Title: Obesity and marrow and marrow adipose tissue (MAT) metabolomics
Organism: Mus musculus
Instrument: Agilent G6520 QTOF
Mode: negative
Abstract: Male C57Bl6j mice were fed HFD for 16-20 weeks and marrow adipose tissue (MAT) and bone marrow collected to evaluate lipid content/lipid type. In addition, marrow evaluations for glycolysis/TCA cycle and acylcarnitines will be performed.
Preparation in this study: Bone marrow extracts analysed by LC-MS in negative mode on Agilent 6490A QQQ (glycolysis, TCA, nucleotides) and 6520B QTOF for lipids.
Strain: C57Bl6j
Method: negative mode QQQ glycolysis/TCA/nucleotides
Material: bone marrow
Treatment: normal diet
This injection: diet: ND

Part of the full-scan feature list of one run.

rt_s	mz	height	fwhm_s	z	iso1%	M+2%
891	419.961	8.9e3	37	-	-	-
891	483.011	5.2e3	12	1	18	13
891	711.057	5.2e3	26	1	32	-
892	366.017	7.0e3	35	1	17	-
893	346.033	1.0e4	34	-	-	-
893	401.993	1.0e4	39	-	-	-
893	689.075	8.0e3	23	-	-	-
894	345.038	9.6e3	33	-	-	-
929	248.974	6.1e4	136	1	4	-
934	640.144	5.4e3	8	1	28	15
936	213.945	1.0e4	22	-	-	-
936	177.969	5.9e3	20	-	-	-
937	140.013	1.4e5	16	-	-	-
937	197.971	9.4e3	22	-	-	-
937	392.921	5.1e3	16	-	-	-
938	318.989	3.5e4	13	1	7	10
938	303.015	1.5e4	13	1	8	-
938	281.032	1.4e4	12	1	7	-
938	497.964	9.7e3	12	-	-	-
938	460.008	8.9e3	12	1	12	11
938	481.990	8.7e3	12	1	14	12
939	78.960	1.7e4	17	-	-	-
951	411.688	5.9e3	10	2	45	-
952	824.382	3.5e4	10	1	42	13
974	486.227	5.3e3	8	-	-	-
992	245.115	5.7e3	20	-	-	-
993	340.060	6.9e3	17	1	16	9
994	318.079	7.5e4	16	1	15	7
994	356.034	1.2e4	16	1	16	16
999	293.116	5.7e3	17	-	-	-
1008	188.057	1.3e4	8	-	-	-
1010	329.033	5.1e3	12	1	17	-
1016	174.042	2.2e5	11	1	8	1
1016	130.052	2.9e4	11	1	8	-
1016	211.998	6.2e3	9	-	-	-
1017	161.046	5.9e3	13	1	9	-
1021	187.099	8.5e3	8	1	16	-
1024	147.031	3.5e4	7	1	6	-
1024	129.021	8.7e3	7	-	-	-
1025	135.030	1.0e4	10	1	7	-
1032	628.060	3.5e4	14	1	20	7
1032	613.144	1.8e4	10	1	28	7
1032	666.016	6.1e3	12	1	27	13
1032	717.967	5.7e3	15	1	25	65
1033	606.079	2.6e5	12	1	20	6
1033	644.034	5.5e4	13	1	21	12
1033	701.993	7.3e3	15	-	-	-
1033	636.048	5.4e3	11	2	41	-
1034	302.535	1.0e4	13	2	24	-
1034	117.020	6.9e3	16	-	-	-
1039	137.028	9.3e3	15	-	-	-
1040	133.015	2.0e5	14	1	5	1
1040	115.004	4.9e4	16	1	6	-
1040	275.024	2.6e4	11	1	9	3
1040	629.135	1.6e4	9	1	25	8
1040	274.028	7.5e3	10	-	-	-
1041	71.015	8.8e3	16	-	-	-
1045	535.041	8.2e3	8	1	19	7
1046	565.051	1.3e5	8	1	18	5
1046	603.007	2.8e4	8	1	17	12
1046	587.033	1.9e4	9	1	17	8
1046	300.051	1.2e4	9	1	9	-
1046	530.072	7.2e3	9	1	19	-
1048	425.083	8.8e3	9	1	25	13
1048	558.067	5.4e3	9	1	18	-
1049	560.083	5.4e3	9	1	26	-
1051	784.154	1.3e4	10	1	37	13
1053	357.091	1.6e4	14	1	15	-
1053	588.078	1.4e4	8	1	23	6
1054	128.036	6.4e3	259	-	-	-
1056	656.046	5.2e3	9	1	22	14
1057	618.089	2.2e4	9	1	24	8
1059	290.036	8.6e3	8	-	-	-
1066	321.051	1.5e4	11	1	12	4
1067	275.090	7.2e3	11	-	-	-
1068	171.007	4.8e4	10	1	4	-
1070	382.102	1.7e4	10	1	17	4
1071	300.051	1.0e4	9	1	11	-
1074	265.044	6.7e3	9	-	-	-
1074	96.964	6.2e3	11	-	-	-
1074	243.028	5.9e3	14	-	-	-
1075	229.011	2.0e4	9	1	6	-
1076	252.916	7.7e3	9	-	-	-
1076	289.034	6.3e3	9	1	9	-
1076	118.943	5.3e3	15	-	-	-
1077	216.911	1.0e4	10	-	-	-
1077	134.916	7.7e3	13	-	-	-
1077	232.886	7.6e3	9	-	-	-
1078	174.939	7.5e3	9	-	-	-
1079	356.992	1.0e4	11	1	10	10
1081	420.998	3.8e4	6	1	12	9
1081	259.024	3.5e4	10	1	7	-
1081	110.986	8.0e3	7	-	-	-
1081	458.955	6.7e3	6	-	-	-
1081	442.980	6.2e3	6	-	-	-
1082	583.061	9.7e3	7	1	21	7
1083	401.008	1.2e4	10	1	18	-
1084	323.031	3.4e5	9	1	11	3
1084	647.068	4.6e4	8	1	23	7
1084	396.963	1.1e4	10	-	-	-
1084	685.025	9.7e3	7	1	26	15
1084	669.051	8.3e3	5	-	-	-
1084	382.989	7.3e3	9	-	-	-
1085	360.987	1.2e4	9	1	12	11
1085	380.990	1.1e4	10	-	-	-
1085	345.013	1.0e4	11	-	-	-
1085	306.071	9.1e3	7	-	-	-
1087	646.085	1.2e4	9	-	-	-
1087	670.094	9.6e3	7	-	-	-
1091	322.046	1.1e5	10	-	-	-
1091	645.099	6.0e3	7	-	-	-
1092	395.979	7.8e3	9	-	-	-
1092	380.005	6.8e3	9	-	-	-
1095	669.109	8.0e3	10	-	-	-
1099	323.031	1.9e4	11	1	14	-
1099	404.016	1.2e4	14	1	15	67
1099	384.014	1.2e4	13	1	15	11
1100	419.991	1.3e4	13	1	17	43
1100	368.040	1.0e4	13	1	12	-
1101	346.058	3.9e5	12	1	12	2
1101	361.076	1.6e4	12	-	-	-
1101	731.078	1.3e4	10	1	27	17
1101	708.138	5.9e3	7	-	-	-
1102	693.122	6.9e4	9	1	28	6
1102	424.035	1.3e4	11	1	22	-
1102	715.104	1.1e4	10	1	27	-
1103	996.168	7.3e3	9	1	40	26
1104	958.211	1.3e4	7	1	47	23
1104	980.193	6.4e3	8	1	38	28
1105	611.148	3.5e5	9	1	25	13
1105	305.070	3.9e4	9	2	27	-
1106	649.104	3.6e4	11	1	26	21
1106	633.130	3.1e4	11	1	27	14
1106	306.076	1.4e4	15	1	12	5
1106	588.078	1.0e4	8	1	19	6
1106	671.087	9.5e3	13	1	33	24
1106	687.059	5.3e3	11	1	26	32
1110	810.741	8.6e3	10	3	127	-
1117	322.046	1.1e5	8	1	12	3
1117	380.004	8.1e3	8	1	13	43
1117	395.979	7.3e3	8	1	14	48
1117	645.099	5.2e3	6	1	30	-
1117	211.001	5.1e3	8	-	-	-
1121	172.959	5.9e3	32	-	-	-
1126	563.591	1.3e4	12	3	86	-
1127	845.891	1.2e5	11	2	91	-
1127	864.869	1.7e4	11	2	97	-
1127	875.871	6.5e3	6	2	87	-
1128	856.882	1.6e4	10	2	97	-
1130	232.925	6.6e3	25	-	-	-
1132	362.053	2.5e4	10	1	15	-
1138	558.067	7.9e3	12	1	20	-
1139	991.500	1.1e4	8	1	20	-
1139	991.300	7.4e3	8	1	40	-
1139	826.415	5.5e3	8	-	-	-
1139	254.914	5.3e3	8	-	-	-
1140	991.700	9.7e3	9	-	-	-
1140	826.084	8.2e3	8	-	-	-
1140	991.900	7.7e3	8	-	-	-
1140	194.947	6.8e3	8	-	-	-
1140	236.904	5.2e3	9	-	-	-
1147	991.901	5.5e3	6	-	-	-
1148	991.500	6.2e3	6	1	22	-
1148	991.699	5.6e3	5	-	-	-
1148	991.299	5.5e3	5	1	36	-
1153	450.840	6.8e3	27	-	-	-
1154	352.862	6.0e3	27	-	-	-
1158	232.904	1.8e4	27	-	-	-
1158	234.913	7.6e3	27	-	-	-
1159	216.929	2.4e4	27	-	-	-
1163	174.948	1.7e4	29	-	-	-
1165	314.902	1.5e4	26	-	-	-
1165	330.881	1.3e4	27	-	-	-
1165	96.970	6.2e3	28	-	-	-
1166	236.904	1.4e4	27	-	-	-
1166	334.880	1.4e4	26	-	-	-
1167	194.947	2.0e4	27	-	-	-
1167	414.848	8.8e3	20	1	9	-
1168	248.974	2.1e4	30	-	-	-
1168	254.915	1.3e4	28	-	-	-
1168	198.919	1.0e4	27	-	-	-
1169	176.937	2.8e4	27	-	-	-
1174	362.053	2.4e5	6	1	13	2
1174	379.052	2.0e4	6	2	33	-
1174	482.011	1.3e4	6	-	-	-
1174	497.985	9.2e3	5	1	14	10
1174	558.067	9.1e3	31	1	21	-
1174	261.074	5.1e3	7	1	14	-
1175	445.018	3.0e4	5	1	15	4
1175	725.112	2.5e4	5	1	25	6
1175	467.001	5.6e3	17	1	15	-
1176	710.101	3.2e4	5	1	25	-
1176	732.082	5.8e3	5	-	-	-
1184	347.042	5.2e5	8	1	12	2
1184	695.091	2.0e5	8	1	25	6
1184	1043.139	2.3e4	4	1	40	11
1184	717.073	2.0e4	8	1	25	-
1184	733.047	1.5e4	8	1	26	15
1184	384.998	1.4e4	11	1	16	-
1184	425.020	1.2e4	8	1	18	-
1184	289.070	9.9e3	8	1	13	-
1184	1065.122	7.5e3	4	1	40	-
1184	271.059	7.0e3	8	-	-	-
1184	1081.098	6.8e3	4	1	40	20
1185	369.024	1.2e4	11	1	18	-
1185	405.002	5.4e3	11	1	10	108
1201	248.974	1.8e4	56	1	4	-
1201	579.030	1.3e4	8	1	22	8
1204	286.914	6.6e3	35	-	-	-
1208	255.235	5.1e3	57	-	-	-
1209	208.936	5.3e3	34	-	-	-
1220	232.926	9.7e3	35	-	-	-
1228	111.010	1.4e4	9	1	7	-
1228	197.041	9.8e3	9	-	-	-
1228	294.996	7.5e3	11	-	-	-
1229	191.021	1.1e5	9	1	7	2
1236	628.073	8.5e3	9	1	25	-
1237	129.020	7.8e3	10	1	7	-
1239	651.100	7.9e3	10	-	-	-
1245	172.959	7.3e3	56	-	-	-
1246	652.086	1.3e4	6	1	24	6
1246	629.060	5.9e3	6	1	26	-
1249	347.042	1.6e4	4	1	14	-
1253	628.074	7.5e3	7	-	-	-
1254	651.100	1.9e4	7	-	-	-
1265	286.914	7.2e3	19	-	-	-
1267	248.974	1.4e4	19	-	-	-
1270	232.926	1.1e4	19	-	-	-
1273	172.959	8.0e3	19	-	-	-
1273	208.935	6.7e3	19	-	-	-
1288	426.024	8.2e3	9	-	-	-
1303	248.974	1.2e4	22	-	-	-
1303	286.913	8.0e3	22	-	-	-
1308	232.926	1.3e4	22	-	-	-
1309	208.936	7.0e3	22	-	-	-
1315	172.959	7.9e3	22	-	-	-
1319	462.069	6.6e3	8	1	23	-
1347	232.926	1.2e4	16	-	-	-
1347	248.974	8.2e3	16	-	-	-
1351	286.913	8.1e3	16	-	-	-
1353	172.958	8.4e3	16	-	-	-
1353	478.059	5.9e3	11	-	-	-
1356	208.935	6.0e3	16	-	-	-
1376	232.926	1.1e4	5	-	-	-
1376	172.958	6.7e3	5	-	-	-
1376	286.913	6.6e3	6	-	-	-
1396	232.926	1.0e4	4	-	-	-
1396	286.913	6.6e3	4	-	-	-
1396	172.959	6.3e3	4	-	-	-
1494	172.958	5.9e3	4	-	-	-
1501	172.958	5.5e3	8	-	-	-
1503	232.925	7.1e3	8	-	-	-
1537	232.925	7.5e3	11	-	-	-
1622	172.959	9.5e3	22	-	-	-
1625	248.974	2.1e4	28	-	-	-
1625	487.286	5.6e3	15	-	-	-
